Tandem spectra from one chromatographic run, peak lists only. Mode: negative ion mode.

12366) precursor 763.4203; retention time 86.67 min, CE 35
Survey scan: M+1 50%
strong (>30%): 719.614
medium (5-30%): 523.308 525.329 541.459 565.459 567.442 617.531 623.729 635.489 701.498 718.976 745.550
weak (<5%): 457.221

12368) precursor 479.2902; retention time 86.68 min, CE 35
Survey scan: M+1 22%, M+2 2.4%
strong (>30%): 281.312

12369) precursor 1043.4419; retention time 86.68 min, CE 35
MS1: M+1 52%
strong (>30%): 543.416 544.168 545.269 743.505 759.530 785.293 786.505 787.408 803.118 1001.382
medium (5-30%): 328.185 383.201 431.324 491.289 509.273 510.202 673.279 714.595 735.320 741.359 742.434 753.518 768.455 801.028 802.131 803.773 907.358 992.688

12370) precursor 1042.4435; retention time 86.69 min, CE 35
strong (>30%): 507.796 542.211 640.237 784.399 800.530 821.565 998.309
medium (5-30%): 412.087 487.296 490.401 508.488 524.088 540.734 548.632 565.514 732.112 740.308 745.953 783.387 789.736 849.451 867.736 920.451 946.908 972.308 997.345 1023.854 1028.465

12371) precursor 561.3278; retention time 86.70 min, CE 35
strong (>30%): 515.275
medium (5-30%): 252.903 289.111 459.395 517.253 517.874 525.496 543.291 546.044
weak (<5%): 255.900 375.193 465.460 487.932 499.369 501.373 532.291

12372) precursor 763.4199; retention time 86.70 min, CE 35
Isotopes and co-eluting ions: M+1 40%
strong (>30%): 719.516
medium (5-30%): 523.483 541.393 565.455 567.434 617.560 635.428 701.442
weak (<5%): 457.491 525.388 745.402

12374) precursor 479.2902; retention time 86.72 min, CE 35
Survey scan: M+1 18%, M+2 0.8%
strong (>30%): 281.313

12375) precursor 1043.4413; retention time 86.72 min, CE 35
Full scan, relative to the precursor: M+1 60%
strong (>30%): 543.188 785.482 786.316 787.296
medium (5-30%): 491.232 509.395 525.118 527.296 544.198 545.439 660.766 689.927 742.345 743.341 750.619 752.597 757.498 758.460 759.418 784.588 801.593 802.377 847.856 1000.587 1001.410 1010.847 1026.348 1027.576

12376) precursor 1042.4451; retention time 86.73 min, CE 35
strong (>30%): 490.321 508.493 740.470 784.237 800.408 857.731 911.704 998.871 1024.243
medium (5-30%): 330.323 438.196 509.173 532.372 542.291 738.524 739.306 775.917 781.650 782.440 815.569 842.397 866.425 900.340 974.653 978.866 998.101 1016.644 1023.471

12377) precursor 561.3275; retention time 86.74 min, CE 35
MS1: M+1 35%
strong (>30%): 279.243 515.173
medium (5-30%): 253.032 517.431 518.464 543.417 545.262
weak (<5%): 345.312 476.973 483.729 485.266 533.527

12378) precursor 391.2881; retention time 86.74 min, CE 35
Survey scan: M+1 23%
strong (>30%): 345.133 373.356
medium (5-30%): 327.225 329.353 347.336 359.234 374.398 375.346

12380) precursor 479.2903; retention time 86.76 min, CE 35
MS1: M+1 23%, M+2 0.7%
strong (>30%): 281.291

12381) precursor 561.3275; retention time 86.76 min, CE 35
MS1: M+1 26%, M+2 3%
strong (>30%): 279.326 515.195
medium (5-30%): 253.197 497.405 517.632 543.121
weak (<5%): 499.281

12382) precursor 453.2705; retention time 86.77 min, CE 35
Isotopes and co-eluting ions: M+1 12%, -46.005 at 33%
strong (>30%): 407.348
medium (5-30%): 255.285 435.156

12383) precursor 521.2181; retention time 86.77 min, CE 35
strong (>30%): 433.326 499.348 502.351 503.564
medium (5-30%): 153.074 265.097 407.161 408.051 441.426 465.273 475.318 476.217 476.850 477.461 490.046 497.585 504.444 505.443 506.258 509.390 512.341
weak (<5%): 253.912 267.093 271.023 392.284 421.232 467.469 487.339

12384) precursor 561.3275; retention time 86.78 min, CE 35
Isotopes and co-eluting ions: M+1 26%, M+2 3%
strong (>30%): 269.036 516.414
medium (5-30%): 279.268 280.317 413.383 431.127 443.259 515.759 544.301
weak (<5%): 518.416 519.321 521.506

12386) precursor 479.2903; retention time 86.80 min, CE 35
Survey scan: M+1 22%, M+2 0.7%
strong (>30%): 281.310
medium (5-30%): 282.305

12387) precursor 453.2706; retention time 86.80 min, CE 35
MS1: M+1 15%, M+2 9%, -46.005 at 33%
strong (>30%): 407.424
medium (5-30%): 255.287
weak (<5%): 435.325

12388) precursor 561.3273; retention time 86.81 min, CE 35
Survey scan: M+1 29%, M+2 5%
strong (>30%): 269.148 279.312 280.295 516.193
medium (5-30%): 431.156 443.338 476.441 484.390 515.201 544.273
weak (<5%): 413.144 505.408 545.291

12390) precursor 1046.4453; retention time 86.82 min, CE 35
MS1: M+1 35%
strong (>30%): 545.050 787.515 788.281 1028.059
medium (5-30%): 361.238 474.185 525.259 536.327 543.266 546.409 554.197 673.418 716.190 724.567 742.386 743.302 749.282 768.614 786.585 796.334 803.391 804.421 850.323 863.233 959.787 1000.809 1001.747 1028.721

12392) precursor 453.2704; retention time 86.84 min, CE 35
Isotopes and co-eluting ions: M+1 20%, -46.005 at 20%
strong (>30%): 407.354
medium (5-30%): 435.081

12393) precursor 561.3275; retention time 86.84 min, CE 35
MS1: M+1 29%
strong (>30%): 269.039 516.244
medium (5-30%): 253.220 279.262 431.218 454.243 515.199 544.225
weak (<5%): 443.240 482.215 505.125 532.129 547.352

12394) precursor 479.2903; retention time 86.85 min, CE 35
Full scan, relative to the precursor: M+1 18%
strong (>30%): 281.323
medium (5-30%): 282.294

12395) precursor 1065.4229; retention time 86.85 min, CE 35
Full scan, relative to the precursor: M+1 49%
strong (>30%): 565.166 807.346 823.168
medium (5-30%): 397.396 455.195 469.220 529.395 531.032 547.196 643.338 762.266 771.989 789.443 804.705 812.657 822.258 955.644 969.568 976.871 983.000 987.441 1003.641 1021.274 1047.916
weak (<5%): 570.907 763.567 792.532 1021.915

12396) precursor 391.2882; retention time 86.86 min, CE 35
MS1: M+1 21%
strong (>30%): 345.192 373.390
medium (5-30%): 315.217 329.270 347.235 359.220 374.383 375.342
weak (<5%): 243.012 299.276 317.080 319.154

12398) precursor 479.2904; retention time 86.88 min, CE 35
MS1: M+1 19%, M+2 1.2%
strong (>30%): 281.289
medium (5-30%): 282.315

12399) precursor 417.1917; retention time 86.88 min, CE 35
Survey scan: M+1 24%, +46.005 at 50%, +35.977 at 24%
strong (>30%): 297.308 299.226 355.184 373.248 399.396
medium (5-30%): 205.216 233.063 289.069 313.248 325.303 339.385 343.245 357.281 371.139 383.388 389.413 398.663 400.358
weak (<5%): 150.841 185.139 209.136 265.712 289.990 315.048 349.006 374.654 385.389 401.304

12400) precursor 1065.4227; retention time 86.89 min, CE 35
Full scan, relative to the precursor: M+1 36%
strong (>30%): 564.165 565.240 763.551 804.936 807.191 883.188 927.212 1047.392
medium (5-30%): 385.416 443.497 513.371 626.283 648.534 663.369 673.193 695.733 734.424 747.183 755.438 789.483 813.569 858.870 896.548 898.793 901.487 910.984 968.479 1021.578

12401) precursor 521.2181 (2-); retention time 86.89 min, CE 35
strong (>30%): 433.333 502.491 503.388
medium (5-30%): 254.155 271.116 407.246 407.973 415.486 465.566 467.990 474.381 475.321 476.302 477.508 491.459 495.457 499.321 504.300 505.294 512.314 543.288
weak (<5%): 153.123 362.998 446.264 447.534 473.156 523.327 663.601

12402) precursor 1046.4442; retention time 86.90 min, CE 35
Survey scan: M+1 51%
strong (>30%): 509.246 545.267 787.426 788.244 803.276 804.195 961.900 1028.473
medium (5-30%): 430.098 431.285 493.483 525.151 526.953 543.310 546.492 620.555 628.195 637.079 729.937 734.273 743.547 744.336 751.195 785.256 873.919 982.659 992.299 1003.007

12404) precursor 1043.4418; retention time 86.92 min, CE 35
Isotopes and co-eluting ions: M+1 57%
strong (>30%): 543.212 741.391 784.288 785.405 800.324 801.436 999.494
medium (5-30%): 360.980 491.337 508.267 509.267 524.115 525.230 542.133 705.536 706.916 707.577 739.595 740.419 751.302 756.227 766.359 767.396 782.408 783.384 991.625 998.371 1025.420

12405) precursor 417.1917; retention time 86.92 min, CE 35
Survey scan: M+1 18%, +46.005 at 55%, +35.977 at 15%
strong (>30%): 297.280 299.258 355.291 373.223 399.325
medium (5-30%): 209.094 269.254 285.163 287.189 310.940 325.309 329.301 339.361 345.400 357.220 361.335 369.156 371.391 387.422 389.327
weak (<5%): 174.956 259.199 317.282 333.086 375.368 385.389 395.268 411.173

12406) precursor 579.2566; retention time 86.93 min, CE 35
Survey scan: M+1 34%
strong (>30%): 341.132 535.478
medium (5-30%): 211.070 269.069 284.089 297.191 325.378 417.229 427.680 434.478 437.398 447.431 466.460 471.431 477.484 494.186 502.787 517.125 518.188 519.339 520.084 533.212 534.488 536.376 537.335 561.545 562.658 563.270

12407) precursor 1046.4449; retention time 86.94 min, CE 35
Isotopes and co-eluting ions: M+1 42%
strong (>30%): 543.256 545.254 546.639 785.153 786.791 787.529 788.350 802.164 803.266 1001.865
medium (5-30%): 526.333 528.535 604.164 652.595 695.063 743.464 752.603 760.339 804.424 880.238 882.844 964.419 970.479 991.759 993.691 1002.568 1012.581 1027.329

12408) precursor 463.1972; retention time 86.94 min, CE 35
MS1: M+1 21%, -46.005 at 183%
strong (>30%): 445.411 447.392
medium (5-30%): 209.022 295.224 327.215 343.043 401.288 418.801 448.395
weak (<5%): 253.298 299.197 317.142 371.112 387.018 389.066 416.876 444.310

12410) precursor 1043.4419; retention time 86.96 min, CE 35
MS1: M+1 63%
strong (>30%): 525.193 542.291 543.253 741.428 783.407 784.392 785.317 800.383 801.367 999.528 1025.343
medium (5-30%): 392.912 413.457 457.410 490.176 491.458 508.874 524.350 685.175 712.553 740.313 755.859 756.551 782.090 947.686 998.626 1009.502 1024.024

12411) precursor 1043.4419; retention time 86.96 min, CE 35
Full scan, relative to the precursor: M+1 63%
strong (>30%): 543.213 544.307 741.500 742.497 785.241 786.331 801.267 802.518
medium (5-30%): 345.356 457.321 491.176 492.388 509.232 510.199 525.261 542.224 708.215 740.812 757.584 783.326 784.416 800.510 966.742 999.337 1000.580 1016.179 1025.683 1026.477

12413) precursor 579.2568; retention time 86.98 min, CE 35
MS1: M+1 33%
strong (>30%): 325.138 398.443 425.417 489.194 519.532 533.383 535.461 551.342 561.341 563.492
medium (5-30%): 231.183 313.070 318.831 325.965 339.252 343.964 426.175 493.250 506.454 513.526 522.854 523.836 532.647 534.619 536.685 560.529 562.766 569.918

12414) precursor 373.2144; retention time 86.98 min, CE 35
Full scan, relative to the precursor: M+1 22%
strong (>30%): 329.223
medium (5-30%): 297.250 314.344 355.426

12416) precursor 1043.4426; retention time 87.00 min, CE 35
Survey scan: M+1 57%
strong (>30%): 543.208 741.432 785.391 801.262
medium (5-30%): 379.047 491.338 524.384 525.314 542.329 553.021 567.412 673.408 740.079 749.594 751.477 767.290 783.499 784.506 913.290 922.913 999.383 1008.915 1024.879 1025.630
weak (<5%): 413.286 739.050 939.866 965.208

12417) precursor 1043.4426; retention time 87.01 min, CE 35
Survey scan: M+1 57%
strong (>30%): 509.124 543.274 544.232 741.345 742.287 785.209 786.256 801.457 802.439 1000.597
medium (5-30%): 352.236 379.146 491.272 492.306 525.186 643.182 680.465 695.520 707.276 751.068 768.694 784.352 809.480 955.530 998.735 999.724 1025.405 1026.762

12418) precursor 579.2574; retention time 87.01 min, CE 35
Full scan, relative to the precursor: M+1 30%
strong (>30%): 284.909 407.042 492.972 517.055 533.308 535.328 536.385 543.220 546.959 561.355 563.613
medium (5-30%): 227.008 250.067 325.105 355.367 369.110 395.184 417.275 461.446 477.303 490.195 505.071 518.524 519.326 537.259 551.419 562.647 564.366

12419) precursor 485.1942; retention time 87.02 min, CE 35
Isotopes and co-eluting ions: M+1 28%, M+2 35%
strong (>30%): 174.962 313.232 339.281 355.316 399.224 417.199
medium (5-30%): 209.018 255.246 280.116 311.356 329.211 331.413 337.304 357.318 369.179 373.356 381.188 398.401 416.390 421.472 428.328 429.456 440.340 441.361 469.462 470.495
weak (<5%): 438.300 439.266

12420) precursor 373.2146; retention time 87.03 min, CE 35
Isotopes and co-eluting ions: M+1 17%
strong (>30%): 297.247 329.307
medium (5-30%): 314.368 355.273

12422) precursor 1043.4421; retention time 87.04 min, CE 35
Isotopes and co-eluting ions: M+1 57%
strong (>30%): 543.260 741.416 784.690 785.394 801.377
medium (5-30%): 439.253 447.357 491.012 509.485 525.160 637.005 679.584 706.744 707.364 723.695 742.579 751.168 752.155 767.475 783.357 786.432 802.374 879.936 924.432 982.347 999.432 1000.573 1025.794

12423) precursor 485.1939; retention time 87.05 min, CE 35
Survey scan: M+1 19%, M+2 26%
strong (>30%): 174.973 313.216 339.179 355.321 399.084 417.087
medium (5-30%): 209.029 273.306 280.159 283.259 299.317 311.299 329.357 337.165 357.320 369.255 381.206 421.417 439.374 440.848 467.491 469.363 470.435
weak (<5%): 269.302 295.289 325.195 331.243 438.492

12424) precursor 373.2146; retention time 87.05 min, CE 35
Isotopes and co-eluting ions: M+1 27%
strong (>30%): 329.243
medium (5-30%): 297.276
weak (<5%): 314.287 354.867

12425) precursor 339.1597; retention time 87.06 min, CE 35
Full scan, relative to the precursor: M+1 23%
strong (>30%): 295.193
medium (5-30%): 207.105 267.253 311.216 321.371

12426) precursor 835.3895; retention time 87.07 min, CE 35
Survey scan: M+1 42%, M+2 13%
strong (>30%): 788.644 789.614 816.797
medium (5-30%): 255.264 327.288 341.312 379.394 428.145 466.398 564.685 585.534 599.586 607.621 643.587 697.615 763.422 773.063 787.635 791.301 799.432 803.014 814.087 817.533 818.275
weak (<5%): 522.483 618.589 747.465 792.622

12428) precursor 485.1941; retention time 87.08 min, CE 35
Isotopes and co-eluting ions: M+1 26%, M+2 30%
strong (>30%): 174.957 339.270 355.200 399.017 417.177
medium (5-30%): 209.154 273.315 283.258 311.254 313.257 329.359 331.207 343.144 357.238 369.301 373.386 381.187 469.478 470.473
weak (<5%): 299.174 301.299 325.328 371.273 389.206 415.938 421.376 428.274 429.387

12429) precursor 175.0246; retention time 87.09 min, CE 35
strong (>30%): 114.898
medium (5-30%): 70.902 112.982
weak (<5%): 84.982 127.034 130.962

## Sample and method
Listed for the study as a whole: Petroselinum crispum, blank sample
Instrument: LTQ-FT (Thermo Fisher Scientific)
This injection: treatment: cultivation shelf grown, 15N labeled; cultivar: Paramount; tissue: root; organism: Petroselinum crispum
Project: LC-MS analysis of parsley
Accession: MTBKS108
